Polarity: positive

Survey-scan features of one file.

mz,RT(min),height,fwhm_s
401.292,16.89,4.3e1,5
624.645,16.89,4.3e1,3
615.561,16.89,3.9e1,8
603.557,16.89,3.7e1,9
601.539,16.89,3.5e1,13
704.697,16.89,3.1e1,6
526.538,16.89,2.7e1,8
541.567,16.89,1.5e1,4
636.637,16.90,5.0e1,4
622.638,16.90,4.7e1,4
581.583,16.90,4.1e1,19
603.568,16.90,3.6e1,5
520.498,16.90,2.1e1,4
575.415,16.90,1.4e1,4
619.586,16.90,3.9e1,4
705.660,16.90,2.1e1,3
763.531,16.90,1.9e1,3
529.433,16.90,1.9e1,4
327.255,16.90,1.8e1,5
557.470,16.90,1.7e1,5
533.374,16.90,1.4e1,5
479.437,16.90,1.4e1,3
630.599,16.91,4.2e1,5
676.673,16.91,3.6e1,7
666.696,16.91,3.5e1,6
647.627,16.91,3.2e1,15
599.526,16.91,2.9e1,13
684.653,16.91,2.1e1,4
610.505,16.91,1.5e1,4
484.384,16.91,1.3e1,8
170.101,16.91,1.2e1,5
633.606,16.92,3.4e1,6
518.468,16.92,2.5e1,4
261.138,16.92,1.6e1,5
650.660,16.93,5.0e1,7
357.268,16.93,3.9e1,6
414.282,16.93,3.2e1,7
535.499,16.93,2.8e1,4
217.111,16.93,2.7e1,5
637.650,16.93,2.6e1,5
487.366,16.93,1.8e1,2
341.275,16.93,1.5e1,5
762.598,16.93,1.1e1,4
184.986,16.93,1.0e1,3
605.576,16.94,5.1e1,6
616.571,16.94,4.4e1,8
635.623,16.94,3.9e1,8
649.639,16.94,3.2e1,14
526.548,16.94,2.8e1,4
523.514,16.94,2.6e1,6
575.536,16.94,2.5e1,5
508.487,16.94,2.3e1,10
355.289,16.94,1.9e1,2
500.522,16.95,1.6e1,5
602.565,16.95,4.1e1,12
665.689,16.95,2.5e1,7
537.529,16.95,2.2e1,5
584.513,16.95,1.9e1,3
740.686,16.95,1.7e1,4
708.523,16.95,1.3e1,5
648.639,16.96,5.0e1,5
621.611,16.96,4.7e1,5
684.640,16.96,2.9e1,8
598.631,16.96,2.9e1,7
561.522,16.96,2.9e1,7
629.578,16.96,2.6e1,3
765.482,16.96,2.3e1,4
535.518,16.96,1.8e1,3
541.557,16.96,1.3e1,5
638.660,16.97,4.5e1,8
385.294,16.97,3.2e1,3
573.512,16.97,2.9e1,4
656.608,16.97,2.8e1,3
525.523,16.97,2.4e1,6
570.602,16.97,2.0e1,5
653.678,16.97,1.5e1,4
630.590,16.98,3.8e1,5
532.494,16.98,2.5e1,4
952.591,16.98,2.5e1,3
571.496,16.98,2.1e1,8
149.032,16.98,1.8e1,5
496.486,16.99,2.3e1,4
685.450,17.00,3.4e1,4
686.652,17.00,2.7e1,4
560.520,17.00,2.6e1,4
951.576,17.00,2.4e1,3
654.586,17.00,2.2e1,3
193.162,17.01,3.7e1,4
211.176,17.01,2.9e1,2
641.570,17.01,2.7e1,5
392.303,17.01,2.6e1,5
583.485,17.01,1.6e1,5
698.672,17.01,3.2e1,4
261.141,17.01,1.2e1,5
587.530,17.02,3.6e1,8
374.310,17.02,3.4e1,3
975.564,17.02,3.4e1,6
637.657,17.02,3.2e1,7
631.602,17.02,3.0e1,4
103.960,17.02,2.3e1,27
691.696,17.02,2.3e1,11
519.474,17.02,2.3e1,7
573.504,17.03,3.1e1,5
962.599,17.03,3.0e1,4
659.636,17.03,2.8e1,6
443.344,17.03,2.5e1,6
393.308,17.03,2.2e1,6
484.395,17.03,2.1e1,4
699.630,17.03,2.0e1,4
495.465,17.03,1.5e1,3
510.506,17.04,4.7e1,6
656.620,17.04,4.2e1,7
357.264,17.04,4.1e1,7
579.578,17.04,3.7e1,6
687.629,17.04,2.2e1,4
468.453,17.04,1.0e1,4
621.621,17.05,4.9e1,5
619.604,17.05,4.7e1,4
581.578,17.05,4.3e1,3
585.518,17.05,3.3e1,7
535.500,17.05,2.7e1,5
626.560,17.05,2.6e1,6
112.090,17.05,2.4e1,8
731.714,17.05,1.9e1,6
544.496,17.05,1.7e1,3
542.570,17.05,1.7e1,3
500.526,17.05,1.2e1,4
401.297,17.06,4.5e1,14
536.522,17.06,3.9e1,9
934.527,17.06,3.7e1,7
551.543,17.06,3.5e1,7
649.652,17.06,3.0e1,6
571.487,17.06,2.7e1,4
507.469,17.06,2.6e1,10
556.578,17.06,2.6e1,6
593.583,17.06,4.9e1,12
690.683,17.06,4.4e1,6
702.678,17.06,4.3e1,3
718.693,17.06,4.2e1,5
642.586,17.06,3.8e1,5
853.475,17.06,3.6e1,8
399.316,17.06,3.4e1,6
694.718,17.06,3.3e1,6
385.299,17.06,3.2e1,9
313.242,17.06,3.1e1,16
217.112,17.06,2.7e1,5
598.622,17.06,2.6e1,5
625.651,17.06,2.5e1,4
683.616,17.06,2.5e1,4
915.468,17.06,2.0e1,6
761.586,17.06,1.6e1,8
522.503,17.07,4.7e1,3
656.607,17.07,3.9e1,15
526.536,17.07,3.8e1,7
661.648,17.07,3.3e1,6
512.518,17.07,3.3e1,9
371.278,17.07,2.7e1,5
511.508,17.07,1.9e1,5
702.535,17.07,1.3e1,5
575.533,17.08,3.8e1,7
617.573,17.08,3.7e1,5
534.502,17.08,3.6e1,3
539.541,17.08,3.6e1,6
789.526,17.08,2.8e1,4
705.554,17.08,2.7e1,5
492.451,17.08,2.4e1,4
485.389,17.08,2.0e1,6
556.466,17.08,2.0e1,4
565.557,17.09,5.1e1,6
551.532,17.09,4.6e1,11
672.643,17.09,4.5e1,10
633.601,17.09,3.9e1,6
686.656,17.09,3.8e1,7
520.489,17.09,3.4e1,16
629.572,17.09,3.3e1,2
627.548,17.09,3.1e1,6
699.652,17.09,3.1e1,3
508.486,17.09,2.7e1,6
556.589,17.09,2.5e1,6
489.351,17.09,2.4e1,4
726.684,17.09,2.3e1,3
548.514,17.10,4.8e1,13
635.638,17.10,4.7e1,9
719.722,17.10,2.2e1,5
542.438,17.10,1.5e1,3
586.525,17.11,3.7e1,6
645.611,17.11,3.7e1,14
673.639,17.11,3.3e1,6
511.501,17.11,3.0e1,15
584.621,17.11,2.4e1,6
473.352,17.11,2.2e1,4
544.483,17.11,2.1e1,4
740.686,17.11,1.9e1,4
495.470,17.11,1.8e1,7
491.436,17.11,1.1e1,7
536.526,17.12,4.9e1,8
603.561,17.12,4.5e1,9
595.591,17.12,4.2e1,5
669.613,17.12,2.9e1,4
512.530,17.12,2.8e1,3
732.736,17.12,2.6e1,5
366.327,17.12,2.0e1,3
526.431,17.12,1.6e1,6
602.559,17.12,5.1e1,9
670.633,17.12,4.2e1,6
506.473,17.12,2.6e1,6
677.686,17.12,2.5e1,3
655.594,17.12,2.3e1,5
454.374,17.12,1.2e1,4
136.026,17.12,1.1e1,3
637.641,17.13,4.8e1,10
801.567,17.13,3.8e1,6
643.604,17.13,3.3e1,7
391.285,17.13,3.0e1,5
399.319,17.13,2.5e1,2
528.553,17.13,2.5e1,9
519.462,17.13,2.2e1,5
570.595,17.13,2.1e1,4
226.959,17.13,1.9e1,7
158.971,17.13,1.4e1,6
730.705,17.14,4.9e1,3
681.499,17.14,4.1e1,4
561.517,17.14,3.9e1,9
443.343,17.14,3.1e1,2
844.653,17.14,2.5e1,4
635.630,17.15,4.6e1,5
647.616,17.15,4.3e1,5
625.639,17.15,2.9e1,4
665.703,17.15,2.8e1,4
712.683,17.15,2.6e1,5
509.479,17.15,2.3e1,5
414.279,17.15,1.4e1,4
147.938,17.15,1.3e1,4
357.268,17.16,4.2e1,3
571.487,17.16,3.2e1,8
737.548,17.16,3.0e1,5
731.501,17.16,2.6e1,7
687.664,17.16,2.6e1,4
557.483,17.16,2.5e1,7
505.450,17.16,1.7e1,5
102.093,17.16,1.7e1,9
565.550,17.17,4.7e1,18
567.572,17.17,4.3e1,3
619.604,17.17,4.3e1,3
512.511,17.17,3.6e1,7
629.573,17.17,3.6e1,3
532.486,17.17,2.9e1,5
577.415,17.17,1.9e1,8
690.694,17.17,4.5e1,5
553.552,17.17,3.9e1,6
642.597,17.17,3.7e1,4
549.522,17.17,3.2e1,5
707.492,17.17,2.6e1,6
484.392,17.17,2.0e1,6
1348.913,17.17,1.9e1,2
652.681,17.18,4.6e1,3
419.319,17.18,3.9e1,18
726.677,17.18,2.4e1,5
492.458,17.18,1.7e1,4
693.694,17.19,2.2e1,4
775.540,17.19,2.1e1,4
758.737,17.19,2.1e1,7
465.417,17.19,1.1e1,6
595.599,17.20,5.0e1,13
702.685,17.20,4.5e1,7
722.516,17.20,3.2e1,3
586.537,17.20,3.1e1,4
129.991,17.20,2.6e1,10
853.465,17.20,2.3e1,3
556.594,17.20,2.3e1,5
526.544,17.21,3.6e1,8
498.504,17.21,2.2e1,5
423.349,17.21,1.4e1,3
535.499,17.22,4.1e1,8
682.649,17.22,3.4e1,4
683.643,17.22,2.3e1,7
415.308,17.22,2.2e1,4
304.980,17.22,1.4e1,10
149.936,17.22,1.1e1,6
623.634,17.23,4.2e1,13
659.634,17.23,2.8e1,5
273.167,17.23,2.5e1,6
341.269,17.23,1.0e1,5
441.308,17.23,4.7e1,7
547.496,17.23,3.5e1,15
559.504,17.23,3.0e1,3
625.654,17.23,2.6e1,4
124.089,17.23,1.5e1,16
470.471,17.23,1.5e1,3
762.565,17.23,1.3e1,3
575.525,17.24,4.9e1,12
617.583,17.24,4.6e1,6
647.617,17.24,3.8e1,4
643.597,17.24,3.7e1,14
585.512,17.24,3.2e1,11
421.341,17.24,3.1e1,6
406.339,17.24,3.0e1,12
665.681,17.24,3.0e1,4
570.465,17.24,2.9e1,4
699.637,17.24,2.6e1,4
707.663,17.24,2.5e1,4
557.474,17.24,2.4e1,5
685.209,17.24,2.3e1,5
544.492,17.24,1.7e1,3
331.226,17.24,1.1e1,3
686.661,17.25,4.8e1,3
589.545,17.25,4.2e1,15
487.370,17.25,4.1e1,11
473.362,17.25,2.5e1,5
685.218,17.25,2.4e1,8
265.970,17.25,2.2e1,2
170.099,17.25,1.4e1,4
613.552,17.26,4.1e1,6
385.300,17.26,3.8e1,4
534.501,17.26,3.5e1,4
626.566,17.26,3.1e1,7
527.440,17.26,1.8e1,4
500.526,17.26,1.7e1,6
619.601,17.27,5.0e1,3
536.521,17.27,4.9e1,8
612.538,17.27,2.8e1,5
583.502,17.27,2.0e1,3
393.317,17.27,1.9e1,5
631.600,17.28,5.0e1,12
635.621,17.28,4.9e1,5
522.502,17.28,4.5e1,5
628.573,17.28,4.4e1,11
615.556,17.28,4.3e1,17
587.525,17.28,3.6e1,6
129.993,17.28,2.4e1,16
366.331,17.28,1.9e1,4
438.393,17.28,1.8e1,3
689.528,17.28,1.3e1,6
609.613,17.28,4.7e1,11
686.673,17.28,4.4e1,5
656.624,17.28,4.0e1,4
217.113,17.28,3.4e1,4
599.526,17.28,3.1e1,7
327.253,17.28,2.1e1,5
575.419,17.28,2.1e1,3
507.470,17.28,2.0e1,8
111.019,17.28,1.0e1,9
536.530,17.29,4.8e1,6
549.517,17.29,4.6e1,7
487.377,17.29,3.8e1,4
357.270,17.29,3.5e1,6
698.657,17.29,3.4e1,8
558.502,17.29,3.3e1,5
742.515,17.29,3.0e1,4
520.485,17.29,2.7e1,8
701.676,17.29,2.0e1,3
424.366,17.29,1.5e1,7
642.600,17.30,3.9e1,7
627.565,17.30,3.6e1,4
705.712,17.30,2.2e1,7
355.289,17.30,1.5e1,5
633.612,17.31,4.4e1,6
547.501,17.31,3.6e1,5
663.650,17.31,3.2e1,2
655.593,17.31,2.5e1,3
505.442,17.31,1.8e1,5
158.971,17.31,1.8e1,9
527.428,17.31,1.7e1,4
652.667,17.32,4.9e1,3
574.532,17.32,4.7e1,6
776.540,17.32,4.0e1,6
401.295,17.32,3.9e1,20
445.329,17.32,3.4e1,3
587.538,17.32,2.8e1,7
597.629,17.32,2.8e1,7
511.510,17.32,2.3e1,11
541.567,17.32,2.2e1,5
491.428,17.32,1.4e1,7
555.465,17.32,1.1e1,5
567.571,17.33,5.0e1,17
680.673,17.33,4.9e1,5
508.489,17.33,3.3e1,9
625.646,17.33,2.7e1,6
548.522,17.34,4.7e1,15
659.625,17.34,4.2e1,9
585.525,17.34,2.8e1,6
542.569,17.34,2.6e1,7
527.537,17.34,1.7e1,5
500.522,17.34,1.6e1,5
477.421,17.34,1.3e1,9
682.648,17.34,4.5e1,7
539.533,17.34,3.3e1,6
719.542,17.34,2.7e1,8
597.528,17.34,2.4e1,5
517.440,17.34,2.1e1,5
503.423,17.34,1.7e1,4
663.664,17.35,4.1e1,5
673.644,17.35,3.9e1,6
599.532,17.35,3.8e1,11
146.990,17.35,3.0e1,5
685.642,17.35,2.4e1,4
717.571,17.35,2.1e1,3
706.679,17.36,4.6e1,4
586.541,17.36,3.7e1,4
601.550,17.36,3.7e1,4
